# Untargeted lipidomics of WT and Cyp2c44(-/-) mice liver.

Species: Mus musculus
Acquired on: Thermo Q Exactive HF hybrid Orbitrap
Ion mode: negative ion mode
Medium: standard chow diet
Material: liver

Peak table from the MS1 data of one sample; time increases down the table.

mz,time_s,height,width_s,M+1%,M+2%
219.151,496,1.4e5,6,-,-
944.561,496,1.1e5,3,-,-
866.547,496,1.0e5,6,-,-
850.658,497,7.3e5,7,-,-
773.535,497,7.1e5,8,-,-
212.648,497,5.9e5,7,-,-
918.548,497,5.8e5,8,-,-
851.032,497,3.8e5,6,-,-
212.899,497,3.1e5,7,-,-
851.691,497,1.4e5,16,-,-
742.502,497,1.3e5,7,-,-
1568.071,500,1.1e6,5,105,-
1542.054,500,9.8e5,5,104,-
212.641,500,9.7e5,7,-,-
774.506,500,8.8e5,7,52,-
840.533,500,6.0e5,8,50,-
851.488,500,5.5e5,6,55,-
851.469,500,5.0e5,6,84,-
212.892,500,5.0e5,7,44,-
1552.068,500,1.3e5,8,75,79
838.562,501,1.2e6,5,54,-
771.519,501,1.0e6,6,53,-
758.499,501,8.2e5,4,-,-
820.515,501,8.1e5,5,46,-
549.526,501,6.2e5,7,42,14
579.536,501,4.7e5,6,36,-
1594.099,501,4.0e5,4,89,82
719.466,501,3.2e5,4,-,-
824.547,501,3.2e5,5,-,-
798.534,501,2.4e5,5,-,-
439.416,501,1.8e5,5,-,-
761.497,501,1.7e5,4,-,-
894.547,502,6.6e5,6,58,-
840.576,502,6.3e5,5,58,-
213.144,502,4.6e5,6,-,-
920.562,502,3.6e5,5,-,-
836.581,502,3.4e5,6,55,-
677.608,502,3.4e5,5,45,-
213.151,502,2.5e5,6,-,-
810.567,502,2.4e5,4,-,-
607.567,502,2.3e5,5,-,-
619.567,502,2.3e5,4,-,-
852.117,502,1.8e5,4,78,-
621.582,502,1.7e5,4,-,-
647.598,502,1.5e5,4,-,-
750.508,503,8.3e5,6,43,-
767.540,503,1.2e5,7,-,-
593.552,503,1.2e5,5,-,-
858.790,503,1.1e5,6,-,-
206.641,504,8.6e5,6,-,-
206.647,504,5.6e5,5,-,-
206.892,504,4.1e5,5,-,-
206.898,504,2.7e5,5,-,-
1570.087,505,1.1e6,5,98,62
1558.106,505,7.2e5,4,-,-
818.535,505,4.5e5,6,59,-
723.498,505,3.4e5,5,70,28
820.550,507,9.7e5,4,46,-
740.547,507,9.5e5,6,45,-
1552.038,507,8.4e5,8,88,-
866.583,507,7.1e5,5,-,-
1494.057,507,4.8e5,4,101,45
834.565,507,3.7e5,4,-,-
300.963,507,3.5e5,6,-,-
1534.106,507,3.3e5,4,-,-
897.550,507,2.5e5,6,58,-
890.592,507,2.1e5,4,46,-
1582.088,507,1.4e5,4,124,-
763.431,508,2.1e5,8,-,-
870.549,508,2.0e5,7,-,-
762.615,508,1.4e5,8,-,-
200.641,509,6.9e5,7,14,-
200.647,509,4.3e5,7,15,-
848.544,509,3.5e5,5,-,-
796.942,509,3.4e5,7,-,-
792.531,509,3.3e5,8,53,-
808.240,509,3.2e5,7,-,-
200.892,509,3.2e5,6,-,-
200.898,509,1.9e5,6,-,-
797.934,509,1.7e5,6,-,-
809.255,509,1.5e5,6,-,-
782.639,509,1.5e5,5,-,-
1465.077,509,1.3e5,6,86,-
580.494,510,4.7e5,5,35,-
794.534,510,3.8e5,6,42,-
699.498,510,2.9e5,4,57,-
796.552,510,1.7e5,11,-,-
1526.024,511,1.2e6,9,96,-
879.040,511,5.3e5,7,-,-
892.134,511,5.1e5,6,-,-
886.035,511,3.8e5,7,-,-
767.768,511,2.7e5,7,-,-
893.149,511,2.5e5,7,-,-
758.297,511,1.4e5,7,-,-
725.514,511,1.1e5,4,-,-
221.388,513,8.0e5,7,-,-
221.395,513,5.0e5,7,-,-
221.639,513,4.1e5,7,-,-
1554.048,513,3.9e5,9,76,50
221.646,513,2.6e5,7,-,-
